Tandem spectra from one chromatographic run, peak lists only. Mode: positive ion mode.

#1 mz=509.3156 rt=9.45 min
506.5762/47 509.3167/999

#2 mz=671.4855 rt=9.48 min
184.0708/43 283.2638/29 333.2018/20 335.2173/108 391.2463/45 668.6296/30 668.7780/65 669.1189/61 669.4601/90 669.7781/21 671.4872/999

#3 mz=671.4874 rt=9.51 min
184.0677/24 283.2645/24 311.2904/16 333.2023/17 335.2202/49 336.2249/26 391.2485/40 392.2505/17 669.1163/23 669.4636/67 671.4883/999

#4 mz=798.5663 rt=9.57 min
86.0966/70 146.9815/142 184.0729/999 185.0762/70 613.4805/106 614.4867/42 615.4954/56 616.4933/25 621.4879/30 723.4972/21 737.4772/84 738.4775/39 739.4943/65 740.4878/36 780.5574/32 782.5670/33 783.5692/23 795.5255/23 796.5473/55 796.6078/31 798.5589/96

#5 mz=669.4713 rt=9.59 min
184.0738/27 227.1239/36 283.2610/29 284.2659/25 311.2960/30 333.2059/84 334.2115/22 335.2272/24 337.2720/48 389.2327/81 390.2310/23 669.4719/999

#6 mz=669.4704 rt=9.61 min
226.9523/29 283.2601/43 311.2974/44 333.2004/105 337.2656/22 389.2273/48 390.2229/27 630.3732/21 669.4737/999

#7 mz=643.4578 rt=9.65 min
333.2051/80 389.2308/60 390.2350/50 461.3297/47 640.4072/41 641.4966/39 643.4548/999

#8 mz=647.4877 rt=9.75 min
313.2791/17 335.2169/102 336.2249/33 391.2493/47 644.1001/73 644.4368/139 644.7634/74 645.0983/43 645.4542/38 647.4878/999

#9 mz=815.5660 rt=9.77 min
86.0945/27 146.9810/82 164.0066/22 184.0729/999 185.0761/100 631.5097/23 635.4620/48 755.5016/66 756.5052/34 757.5113/24 759.4583/59 759.5306/45 760.4642/23 761.4709/33 811.6024/21 812.5200/99 812.6111/42 813.5276/60 813.6041/21 815.5635/315

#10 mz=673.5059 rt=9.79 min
226.9530/25 335.2190/65 339.2924/23 391.2475/44 670.4622/53 671.4802/138 673.5026/999

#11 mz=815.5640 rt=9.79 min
86.0973/25 146.9817/71 184.0730/999 185.0768/92 631.5119/21 635.4716/28 637.4827/29 755.4999/58 756.4996/37 757.5159/23 759.4611/54 759.5308/42 761.4713/24 812.5272/69 812.6129/29 813.5262/40 813.6045/27 815.5640/341

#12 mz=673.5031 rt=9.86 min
184.0726/16 333.2019/9 334.2083/7 335.2189/103 336.2224/22 339.2881/19 391.2473/59 533.3799/12 534.3864/9 559.4081/10 652.4623/9 653.4225/11 653.4687/6 670.4724/66 671.4885/77 671.9383/6 673.5038/999

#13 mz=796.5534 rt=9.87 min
86.0965/61 146.9819/191 164.0090/52 184.0728/999 185.0756/70 603.5333/24 613.4828/149 614.4800/100 625.5153/34 653.5494/73 654.5605/29 655.5638/25 721.4748/40 735.5294/37 736.5347/25 737.4727/132 738.4799/87 739.4844/38 755.5057/30 771.1848/33 780.5573/54 781.5594/24 782.5683/39 794.5127/33 794.6083/51 794.8594/29 795.0039/25 796.5513/136

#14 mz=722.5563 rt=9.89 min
124.9999/21 184.0731/581 185.0763/40 540.4802/16 577.5145/32 578.5206/114 579.5262/23 655.5332/12 664.4653/15 719.4961/27 719.5616/14 720.4789/13 720.5908/25 722.5576/999

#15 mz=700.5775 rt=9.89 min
119.0857/42 184.0719/103 226.9536/45 252.2701/81 264.2686/999 265.2706/209 266.2790/30 282.2807/133 283.2797/30 490.5012/43 502.5001/81 503.5005/24 520.5099/207 521.5161/54 682.5629/51 683.5712/62 697.4984/61 698.5029/34 700.5836/21

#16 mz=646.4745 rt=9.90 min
313.2754/83 333.2052/303 334.2119/67 335.2119/30 389.2295/221 390.2295/32 461.3295/39 585.3198/33 642.9135/34 643.4074/33 646.4760/999

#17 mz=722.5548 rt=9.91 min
184.0730/266 185.0746/20 540.4744/7 577.5250/10 578.5240/40 579.5154/7 664.4714/8 685.4276/7 719.5319/7 719.5757/10 720.5865/13 722.5565/999

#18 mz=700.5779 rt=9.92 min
184.0730/42 226.9528/21 252.2691/91 264.2688/999 265.2732/191 266.2772/20 282.2784/121 283.2831/26 490.5007/25 502.4972/45 503.4979/21 504.5143/27 520.5099/163 521.5132/60 682.5607/76 683.5688/47 697.5005/50 698.5027/28

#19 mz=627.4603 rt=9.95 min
226.9503/32 311.2595/28 317.2113/137 318.2122/44 373.2366/59 627.4625/999

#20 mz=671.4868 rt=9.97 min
265.9625/10 283.2617/30 311.2921/27 333.2025/115 334.2055/23 335.2111/14 339.2915/25 359.2188/12 389.2299/61 390.2310/11 391.2512/11 649.1113/11 649.4443/11 668.5560/13 668.6254/12 669.4789/19 669.5599/13 671.4891/999

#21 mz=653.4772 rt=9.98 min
184.0732/17 226.9485/18 297.2798/19 311.3011/12 317.2089/126 318.2112/35 337.2751/17 373.2337/45 650.1036/12 651.3966/11 651.4471/16 653.4764/999

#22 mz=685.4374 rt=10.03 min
145.1018/99 184.0723/295 682.5211/47 682.7964/123 683.0753/54 683.1286/122 683.4546/136 683.7932/43 685.4351/999

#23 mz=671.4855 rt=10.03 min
161.0553/36 265.9619/48 283.2614/43 311.2943/67 333.2022/54 334.2030/37 389.2303/62 649.1149/36 649.4301/33 668.2003/32 668.4321/49 668.5731/33 668.6168/33 669.4899/493 669.6196/38 669.9719/107 671.4893/999

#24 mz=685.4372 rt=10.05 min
184.0716/233 216.9214/24 609.3701/21 682.7875/144 683.1271/149 683.4128/21 683.4637/135 683.7923/41 685.4371/999

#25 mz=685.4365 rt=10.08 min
158.9626/19 184.0744/86 226.9499/20 668.1861/16 682.7894/117 683.1292/165 683.4637/120 683.8007/51 685.4378/999

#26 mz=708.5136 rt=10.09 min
146.9829/62 184.0721/152 226.9496/88 439.2054/81 495.2640/580 496.2702/208 528.4864/51 551.3296/874 552.3295/284 553.3392/88 607.3182/79 607.3918/999 608.3954/336 609.3967/61 663.4583/808 664.4617/527 665.4550/109 682.8039/51 683.1315/72 705.5170/79 706.4865/48 706.8043/182

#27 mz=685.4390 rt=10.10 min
184.0738/62 682.7950/92 683.1301/130 683.4686/85 683.8001/38 685.4383/999

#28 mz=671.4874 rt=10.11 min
129.9860/21 158.9640/26 226.9531/25 283.2645/30 311.2900/30 333.2026/190 334.2070/37 389.2310/60 533.3782/24 571.3956/29 668.1178/104 668.4491/163 668.6955/32 668.7893/137 668.9485/23 669.1152/40 669.4720/302 669.9705/239 671.4880/999

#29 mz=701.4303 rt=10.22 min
90.9755/37 146.9805/84 158.9627/63 184.0728/264 226.9493/181 495.4453/53 631.5043/71 697.8021/45 698.1431/46 698.4850/106 698.9965/37 699.5113/370 701.4338/999

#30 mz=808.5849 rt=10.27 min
86.0973/110 146.9820/999 164.0101/43 164.9927/68 167.9789/80 184.0740/608 185.0757/60 226.9539/86 265.9630/48 480.2437/54 487.2132/44 601.5259/70 603.5397/217 604.5421/78 623.5009/232 624.5067/95 625.5171/486 626.5201/284 627.5223/68 671.5010/50 747.4958/194 748.5039/78 749.5112/494 750.5084/281 751.5184/129 805.5235/41 806.5642/279 808.5860/839

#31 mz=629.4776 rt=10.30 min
158.9649/14 317.2083/55 373.2350/41 374.2378/13 375.2502/11 491.3718/12 558.4866/15 589.3990/10 589.4467/35 590.4361/11 626.4362/11 627.4592/24 629.4771/999

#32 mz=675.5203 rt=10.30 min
184.0719/161 226.9550/46 265.9646/36 333.2080/34 335.2194/130 341.2983/49 391.2328/60 672.4932/40 672.7878/36 673.1161/42 673.5057/172 673.7960/43 675.5197/999

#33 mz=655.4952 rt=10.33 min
179.1448/24 216.9230/19 269.2458/17 283.2662/33 317.2072/50 319.2228/45 333.2755/76 339.2933/16 351.2482/16 373.2350/16 513.3650/27 653.4692/73 653.7739/32 655.4930/999

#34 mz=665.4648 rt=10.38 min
90.9780/52 158.9646/95 226.9509/158 265.9621/30 283.2628/32 311.2943/52 421.3304/76 505.3893/168 506.3876/111 619.4562/46 621.4689/76 622.4728/51 662.5137/30 663.1088/30 663.4380/48 665.4629/999

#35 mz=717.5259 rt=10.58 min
226.9519/31 335.2177/107 383.3122/36 397.2761/42 461.2875/81 462.2953/44 577.5372/23 629.4837/74 630.4742/37 715.5150/112 717.5291/999

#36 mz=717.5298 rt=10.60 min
226.9492/25 243.9454/22 335.1783/27 335.2177/141 336.2189/34 383.3213/23 397.2723/29 461.2914/77 629.4754/33 630.4777/36 715.5163/154 717.5305/999

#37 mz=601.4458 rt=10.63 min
90.9766/65 158.9650/270 197.9784/38 226.9529/234 265.9634/74 487.3775/999 488.3811/235 489.3849/46 601.4441/442

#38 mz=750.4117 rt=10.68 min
184.0719/28 226.9508/36 361.2715/38 709.2661/31 709.3823/999 710.3870/417 711.3823/488 712.3837/144 713.3873/39 750.4056/22

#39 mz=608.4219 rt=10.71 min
129.9868/69 158.9622/24 197.9747/25 200.9506/46 226.9505/63 265.9610/67 310.3117/22 605.4089/19 605.4647/17 608.4225/999

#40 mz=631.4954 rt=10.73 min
90.9774/49 158.9645/186 226.9514/404 319.2279/38 418.2541/157 419.2564/61 471.3932/30 474.3126/763 475.3156/238 476.3139/39 530.2907/34 530.3773/724 531.3787/330 532.3825/52 586.4410/687 587.4450/335 588.4478/80 628.6817/28 628.7634/769 628.9966/28 629.0975/999 629.2166/46 629.4313/436 629.5457/35 629.7692/200 631.4861/96

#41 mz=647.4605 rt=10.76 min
90.9772/34 129.9867/36 147.1169/48 158.9637/33 216.9209/52 226.9499/58 291.1138/66 347.1715/91 441.2921/161 608.4214/702 609.4231/310 610.4357/36 628.7595/49 629.0983/36 645.3917/34 647.4614/999

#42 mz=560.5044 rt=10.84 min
90.9747/25 129.9854/35 158.9620/31 218.9193/39 226.9509/25 560.5032/999

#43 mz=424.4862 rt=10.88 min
129.9862/45 200.2034/39 424.4865/999

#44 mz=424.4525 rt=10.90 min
90.9777/42 200.2003/95 228.2299/37 424.4537/999

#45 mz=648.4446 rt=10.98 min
129.9880/41 147.1178/36 158.9657/30 200.9546/26 226.9543/66 347.1741/33 648.4459/999

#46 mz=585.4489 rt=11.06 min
90.9762/45 107.9672/44 158.9637/84 226.9506/59 243.9412/32 282.2819/30 529.3900/65 530.3958/25 583.4366/244 585.4515/999

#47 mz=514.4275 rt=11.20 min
148.0954/40 158.9630/58 226.9561/52 262.1429/131 512.4725/62 514.4255/999

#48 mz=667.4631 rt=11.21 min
90.9777/49 158.9641/270 226.9505/357 265.9607/58 283.2643/186 284.2658/70 311.2939/109 665.5319/91 667.4584/999

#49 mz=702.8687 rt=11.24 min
90.9782/88 158.9640/172 184.0748/50 226.9513/999 227.9527/44 265.9594/45 294.9377/33 317.2054/32 362.9243/91 699.5286/67 700.5220/69

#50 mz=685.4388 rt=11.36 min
685.4384/999

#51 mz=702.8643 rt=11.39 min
90.9766/62 129.9881/45 158.9633/234 184.0768/70 226.9517/999 227.9574/57 228.9530/47 265.9617/48 294.9412/83 362.9280/156 430.9108/71 439.2044/66 495.2662/332 511.3787/45 551.3311/418 607.3934/372 663.4570/289

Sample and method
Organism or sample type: Mus musculus
Instrument: impact
Preparation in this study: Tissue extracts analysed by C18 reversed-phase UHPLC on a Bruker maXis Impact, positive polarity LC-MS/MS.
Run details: method: C18 RP-UHPLC positive maXis Impact; material: uterus
Tags: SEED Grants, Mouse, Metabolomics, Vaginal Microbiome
